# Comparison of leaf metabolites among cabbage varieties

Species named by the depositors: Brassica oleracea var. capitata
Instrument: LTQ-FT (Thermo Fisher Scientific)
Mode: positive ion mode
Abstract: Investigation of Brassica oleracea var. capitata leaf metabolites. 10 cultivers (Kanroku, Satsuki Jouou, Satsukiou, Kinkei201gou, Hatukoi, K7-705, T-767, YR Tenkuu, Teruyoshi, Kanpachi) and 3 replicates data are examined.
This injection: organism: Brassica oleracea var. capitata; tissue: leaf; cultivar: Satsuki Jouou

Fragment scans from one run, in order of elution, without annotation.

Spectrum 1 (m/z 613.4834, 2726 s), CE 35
335.2681 14
337.3532 12
489.4358 9
503.4907 24
521.4225 54
529.4380 9
539.4455 32
557.3030 10
577.5601 10
595.4843 100

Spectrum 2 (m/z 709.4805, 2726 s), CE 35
596.9725 26
597.6020 100
611.3398 6
691.1138 14

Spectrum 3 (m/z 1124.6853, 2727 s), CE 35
994.5979 5
995.6488 7
1065.6179 74
1066.6250 100
1105.6709 17
1106.6439 25

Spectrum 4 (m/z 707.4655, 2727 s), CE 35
595.4538 100
609.3304 6
613.5493 8

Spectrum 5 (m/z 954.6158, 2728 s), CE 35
335.0232 23
517.0425 16
535.6132 16
595.2286 26
613.3586 100
697.4207 11
773.9885 10
792.3911 16
882.5278 17
936.3021 14

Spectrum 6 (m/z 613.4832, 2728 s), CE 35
335.2786 7
337.3629 9
448.2474 6
489.4077 12
503.3463 23
521.5507 46
539.5319 31
543.5125 8
557.3951 10
595.4256 100

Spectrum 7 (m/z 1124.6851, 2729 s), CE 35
994.5392 4
995.5989 7
1065.6593 53
1066.6179 100
1105.7062 12
1106.6814 25

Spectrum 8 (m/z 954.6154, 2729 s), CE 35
503.4473 9
521.7209 11
577.2511 12
595.5471 28
604.7573 11
613.4349 100
757.3265 13
807.5749 9
925.4841 14
936.3749 26

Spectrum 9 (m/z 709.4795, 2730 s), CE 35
596.4806 26
597.5440 100
611.5084 5

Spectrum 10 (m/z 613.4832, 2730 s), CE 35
337.3610 13
448.2364 13
475.4258 9
489.4208 9
503.4861 25
521.5175 57
529.4133 9
539.5436 36
577.5402 13
595.4642 100

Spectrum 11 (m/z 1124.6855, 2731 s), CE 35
994.5991 6
995.5701 7
1065.6160 72
1066.6306 100
1105.5814 15
1106.5950 25

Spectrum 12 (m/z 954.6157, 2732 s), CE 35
489.4163 9
503.3914 14
529.3280 10
595.3732 10
613.3733 100
619.1180 8
673.1357 8
697.3962 10
935.8847 15
937.3459 9

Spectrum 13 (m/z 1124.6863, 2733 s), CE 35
994.5811 6
995.5826 7
1065.6425 73
1066.6251 100
1105.6626 17
1106.6246 25

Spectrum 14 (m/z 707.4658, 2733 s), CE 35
595.5916 100
613.5067 10

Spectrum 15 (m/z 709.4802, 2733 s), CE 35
597.4220 100

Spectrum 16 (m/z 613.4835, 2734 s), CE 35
335.2770 9
337.3004 13
448.2220 11
475.4138 9
489.3812 21
503.3927 27
521.5138 64
539.4150 37
543.5158 11
595.4717 100

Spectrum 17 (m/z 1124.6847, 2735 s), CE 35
995.5806 9
1038.6224 4
1065.6494 37
1066.6078 100
1105.7346 9
1106.6686 23

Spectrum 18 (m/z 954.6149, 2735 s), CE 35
525.4007 12
542.2051 11
613.3951 100
660.5553 11
806.5960 14
824.3920 11
872.5361 12
916.2616 15
918.1922 12
936.3713 26

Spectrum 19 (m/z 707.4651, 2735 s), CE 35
521.3748 4
595.5796 100
613.4681 5

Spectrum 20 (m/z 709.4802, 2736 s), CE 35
596.7057 18
597.6182 100

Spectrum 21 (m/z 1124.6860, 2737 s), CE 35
994.6584 5
995.7358 6
1038.6982 4
1065.6183 72
1066.6221 100
1105.6523 15
1106.6140 23

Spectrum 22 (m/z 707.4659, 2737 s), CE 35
595.4114 100
609.4542 6
613.5862 10
675.2911 6

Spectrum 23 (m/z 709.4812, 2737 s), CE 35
596.3497 11
597.4908 100

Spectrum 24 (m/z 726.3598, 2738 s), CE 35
315.3301 13
596.4103 11
598.3715 16
612.1493 9
613.5309 100
614.5342 32
627.3710 30
631.4844 18
707.4277 13
708.5535 24

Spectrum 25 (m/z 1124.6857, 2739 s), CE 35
994.5421 7
995.6211 8
1065.6660 99
1066.6239 100
1096.5703 4
1105.6533 23
1106.5806 27

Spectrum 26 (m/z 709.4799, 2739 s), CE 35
597.4643 100
611.2242 4
691.4965 6

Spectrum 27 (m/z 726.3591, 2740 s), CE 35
275.2129 8
315.2626 7
477.2292 7
613.3965 100
614.3571 29
627.5912 18
628.6387 19
702.7086 7
707.3594 12
708.5789 10

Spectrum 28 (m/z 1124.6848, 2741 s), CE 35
994.6453 6
995.7168 6
1065.5974 92
1066.5884 100
1105.6338 20
1106.6289 27

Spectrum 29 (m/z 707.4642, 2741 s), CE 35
595.5649 100
613.4695 7

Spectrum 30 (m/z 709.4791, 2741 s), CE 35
596.5809 13
597.5466 100
611.4921 5

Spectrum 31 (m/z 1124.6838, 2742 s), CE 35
994.5758 6
995.6572 7
1065.6550 83
1066.6195 100
1105.7153 19
1106.6777 28

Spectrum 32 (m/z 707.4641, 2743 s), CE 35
577.5109 5
594.9664 6
595.5792 100
613.5043 10

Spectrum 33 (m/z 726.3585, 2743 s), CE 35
609.6332 10
613.3868 69
614.5919 10
627.4800 100
628.7151 12
631.5983 10
636.6353 17
651.7538 11
707.2438 13
708.5546 12

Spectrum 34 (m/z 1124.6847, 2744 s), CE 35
994.5980 7
995.5994 7
1065.6548 73
1066.6207 100
1105.6588 19
1106.6469 22

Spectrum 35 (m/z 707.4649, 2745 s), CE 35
595.4431 100
613.5253 5

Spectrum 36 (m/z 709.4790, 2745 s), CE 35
596.2856 8
597.4363 100

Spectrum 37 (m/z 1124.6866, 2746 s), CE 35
994.5660 7
995.6709 7
1065.7001 99
1066.6355 100
1096.7085 4
1105.6968 22
1106.6692 25

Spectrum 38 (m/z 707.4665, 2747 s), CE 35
595.4457 100
609.3841 4
613.4514 5

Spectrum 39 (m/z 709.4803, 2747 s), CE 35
579.5598 5
596.5717 10
597.4979 100
611.2623 5
691.6174 5

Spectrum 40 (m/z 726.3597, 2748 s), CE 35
353.7873 20
435.3688 11
444.5009 21
557.4230 14
613.3404 100
614.5330 26
627.4243 54
628.2797 15
628.9337 11
708.6055 20

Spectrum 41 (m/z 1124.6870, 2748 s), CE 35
994.5367 4
995.5637 6
1065.6515 46
1066.6326 100
1105.7231 10
1106.6492 24

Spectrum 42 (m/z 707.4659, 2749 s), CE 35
521.4185 4
577.5199 4
595.4749 100
613.5799 8

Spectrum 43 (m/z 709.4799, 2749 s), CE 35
596.6625 10
597.4439 100
611.4734 6
691.4303 5

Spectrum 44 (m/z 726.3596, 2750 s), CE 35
401.4491 10
584.3489 16
595.8162 14
596.4969 17
613.4427 100
621.5145 12
627.3788 35
628.5652 53
707.5741 22
708.5930 20

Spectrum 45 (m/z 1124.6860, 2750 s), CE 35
995.5837 6
1065.6471 46
1066.6128 100
1105.6532 11
1106.6331 27

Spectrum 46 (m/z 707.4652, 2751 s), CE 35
595.5606 100
609.3348 7
613.4879 6

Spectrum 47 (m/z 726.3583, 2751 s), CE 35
311.2972 14
396.1816 17
596.6290 17
609.3399 13
613.3782 100
613.9831 30
614.5950 19
627.2251 84
628.3790 30
693.7231 12

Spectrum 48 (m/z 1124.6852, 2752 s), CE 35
994.5688 7
995.6234 7
1065.6422 100
1066.6141 88
1105.6425 21
1106.6041 27

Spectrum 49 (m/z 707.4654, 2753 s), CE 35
595.5407 100
609.3725 8
613.4615 11

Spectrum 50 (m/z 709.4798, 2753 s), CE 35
596.9499 33
597.5554 100
611.4660 7
691.2554 7

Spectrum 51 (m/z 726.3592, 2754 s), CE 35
333.3161 8
413.3066 11
535.3610 11
609.4631 16
613.3747 100
614.7150 24
627.4019 58
628.3221 22
631.8726 13
708.5855 27

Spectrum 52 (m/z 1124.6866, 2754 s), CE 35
995.5481 7
1065.6105 38
1066.6429 100
1105.8330 10
1106.6841 23

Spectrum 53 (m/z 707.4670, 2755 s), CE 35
521.4708 6
539.4005 5
595.4786 100
609.4734 5
613.5436 7

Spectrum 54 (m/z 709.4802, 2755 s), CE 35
579.5617 4
596.6750 11
597.4465 100
611.4816 4
691.4919 7

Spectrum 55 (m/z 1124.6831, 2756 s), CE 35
994.5526 7
995.6748 8
1065.6436 93
1066.6144 100
1105.7026 23
1106.6407 24

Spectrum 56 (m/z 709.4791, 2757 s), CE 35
596.5006 14
597.5610 100
611.4139 5
691.2031 4

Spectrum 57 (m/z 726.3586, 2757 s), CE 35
442.8197 15
595.6577 15
596.5678 19
609.2692 24
613.5116 100
614.4454 35
626.8425 14
627.7365 49
707.4484 35
708.2576 18

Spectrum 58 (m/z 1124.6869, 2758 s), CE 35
995.6285 6
1065.6675 25
1066.6360 100
1096.6720 4
1105.8470 7
1106.7277 23

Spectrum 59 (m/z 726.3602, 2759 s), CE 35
329.3324 20
426.2958 17
596.4395 20
613.4209 86
614.5801 58
627.4971 100
628.6429 33
631.5961 40
707.2780 19
708.2390 31

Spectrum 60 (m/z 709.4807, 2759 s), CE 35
597.3882 100

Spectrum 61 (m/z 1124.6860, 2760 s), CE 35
994.5234 6
995.7332 8
1065.6208 78
1066.5996 100
1105.6337 18
1106.6460 26

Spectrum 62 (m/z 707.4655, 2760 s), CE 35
595.4600 100
609.5295 8
613.5440 9
689.4284 4

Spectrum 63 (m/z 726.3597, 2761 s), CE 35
353.6560 25
593.9704 21
596.1325 23
609.5421 19
612.8625 82
613.7267 100
614.5800 26
627.2877 66
631.6331 29
707.5496 41

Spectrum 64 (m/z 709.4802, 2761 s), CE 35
596.5434 10
597.5125 100

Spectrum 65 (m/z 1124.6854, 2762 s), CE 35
995.5811 7
1065.6461 54
1066.6172 100
1105.7969 14
1106.7678 23

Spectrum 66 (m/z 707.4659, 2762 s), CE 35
521.4514 6
595.5278 100
613.3963 5

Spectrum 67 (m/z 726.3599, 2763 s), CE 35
489.0647 23
585.5425 22
596.4967 35
612.9030 71
613.5985 100
614.5065 83
627.4266 64
628.6600 71
638.0488 20
695.5049 23

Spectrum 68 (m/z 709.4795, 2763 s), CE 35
541.3281 4
561.5944 4
595.5944 5
596.9948 49
597.6109 100
611.4909 4
691.3642 6

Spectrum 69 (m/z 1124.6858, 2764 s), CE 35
994.5999 8
995.5999 7
1065.6256 100
1066.5964 97
1095.6361 5
1105.6211 20
1106.6266 25

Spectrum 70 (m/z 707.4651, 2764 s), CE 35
595.5191 100
613.4433 9

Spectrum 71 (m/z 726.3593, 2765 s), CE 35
371.1679 18
398.1783 17
596.5417 29
613.5110 100
614.5178 41
623.0767 17
627.3775 77
628.5154 45
707.5854 19
708.4719 21

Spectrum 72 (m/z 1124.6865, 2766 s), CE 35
994.5862 6
995.6735 6
1065.6184 75
1066.6063 100
1105.6128 20
1106.6356 26

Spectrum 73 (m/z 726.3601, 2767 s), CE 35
453.3157 9
498.4275 10
503.3221 8
596.6104 46
613.3521 100
614.3730 32
627.2486 46
628.3181 34
707.4477 26
708.3099 8

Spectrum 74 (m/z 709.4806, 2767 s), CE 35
596.6993 25
597.4630 100

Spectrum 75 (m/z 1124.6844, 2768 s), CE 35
994.7010 4
995.6686 6
1065.5895 42
1066.5804 100
1105.6492 9
1106.6095 25

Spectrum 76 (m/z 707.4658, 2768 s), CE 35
539.3870 5
595.5345 100
613.4917 9

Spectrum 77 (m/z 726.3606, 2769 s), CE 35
459.2737 17
585.7343 17
596.4251 18
605.6722 14
613.4479 100
614.3644 27
627.1740 28
631.8181 14
707.2630 20
708.4116 20

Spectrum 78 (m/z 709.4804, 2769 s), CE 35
596.7684 17
597.4842 100
691.3346 8

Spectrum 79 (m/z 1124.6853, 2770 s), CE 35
994.5746 6
995.5986 7
1065.6761 79
1066.6481 100
1105.6577 15
1106.6554 26

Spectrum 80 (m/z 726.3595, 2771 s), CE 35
514.3476 14
568.1105 21
596.3438 28
609.3372 21
612.5854 15
613.4957 100
627.4304 67
628.5848 27
707.3677 71
708.1029 18

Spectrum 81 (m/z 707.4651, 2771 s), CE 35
595.5330 100
609.4365 6
613.5014 7

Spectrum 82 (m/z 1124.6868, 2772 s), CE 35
994.5894 8
995.5753 7
1038.6438 4
1065.6414 99
1066.6226 100
1105.6936 24
1106.6477 26

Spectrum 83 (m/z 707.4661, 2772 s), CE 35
595.5120 100
609.4288 5
613.4802 8

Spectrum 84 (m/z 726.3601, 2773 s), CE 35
371.2795 29
415.3556 13
515.4906 10
609.0329 22
613.5520 100
614.5402 17
627.3713 42
628.8034 19
707.4193 14
708.3798 35

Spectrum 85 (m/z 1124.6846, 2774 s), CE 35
994.5669 6
995.6670 7
1038.5835 4
1065.6398 85
1066.6017 100
1096.6298 4
1105.6497 21
1106.6182 24

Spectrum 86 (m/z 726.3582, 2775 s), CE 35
445.2156 12
558.1204 10
596.1778 15
597.3443 12
613.3987 100
614.3967 52
627.4290 27
628.5167 22
707.6364 14
708.2593 11

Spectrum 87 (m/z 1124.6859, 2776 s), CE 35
994.5731 7
995.5902 6
1038.6863 4
1065.6613 78
1066.6442 100
1096.6211 4
1105.6948 17
1106.6594 27

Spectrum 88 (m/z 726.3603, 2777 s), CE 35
596.3423 61
597.8338 31
612.4237 20
613.5320 100
614.5698 27
627.1777 72
628.2726 89
682.1562 17
707.5735 54
708.4200 49

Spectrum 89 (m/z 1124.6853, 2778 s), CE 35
994.6008 9
995.6663 7
1065.6802 99
1066.6411 100
1105.6376 20
1106.6423 28

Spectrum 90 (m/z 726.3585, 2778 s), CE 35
333.3715 17
335.7726 17
596.1523 17
609.4520 21
613.3569 100
614.3763 82
627.4344 27
628.2143 25
644.1993 36
707.4957 35

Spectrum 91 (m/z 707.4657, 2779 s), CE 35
595.4562 100
609.3549 5
613.5107 8

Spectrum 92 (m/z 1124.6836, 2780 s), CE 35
994.5496 8
995.7000 7
1065.6775 98
1066.6549 100
1105.6945 22
1106.6592 24

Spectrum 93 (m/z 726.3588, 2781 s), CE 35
333.1909 14
584.2311 16
596.3018 38
609.2210 13
613.3885 100
614.4892 34
627.4998 30
628.4191 18
707.8252 35
708.4749 32

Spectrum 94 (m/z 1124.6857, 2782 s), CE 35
994.5674 8
995.6248 6
1065.6912 100
1066.6270 90
1096.7010 4
1105.6737 22
1106.6453 25

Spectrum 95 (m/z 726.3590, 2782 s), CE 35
429.2930 16
569.2473 12
595.9022 53
596.6603 13
608.2276 18
609.3615 16
613.5368 76
627.4847 100
707.3350 63
708.2898 33

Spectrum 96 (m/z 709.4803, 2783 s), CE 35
597.4552 100
611.4388 5

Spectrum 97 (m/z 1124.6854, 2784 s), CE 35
994.5476 6
995.5879 7
1065.6138 78
1066.6445 100
1105.7667 20
1106.6814 22

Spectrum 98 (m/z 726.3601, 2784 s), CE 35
336.3582 8
371.4504 11
595.1821 8
613.4327 100
614.5616 13
627.4785 44
628.4471 25
699.1423 8
708.3343 38
709.2393 16

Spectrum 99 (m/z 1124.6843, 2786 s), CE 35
995.5461 7
1065.6675 45
1066.6174 100
1105.6716 10
1106.6130 24

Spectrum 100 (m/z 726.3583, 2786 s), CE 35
371.2139 14
470.3625 11
595.5266 16
596.3139 22
612.5117 14
613.4571 100
614.5637 49
627.4179 49
628.4129 26
707.4673 28
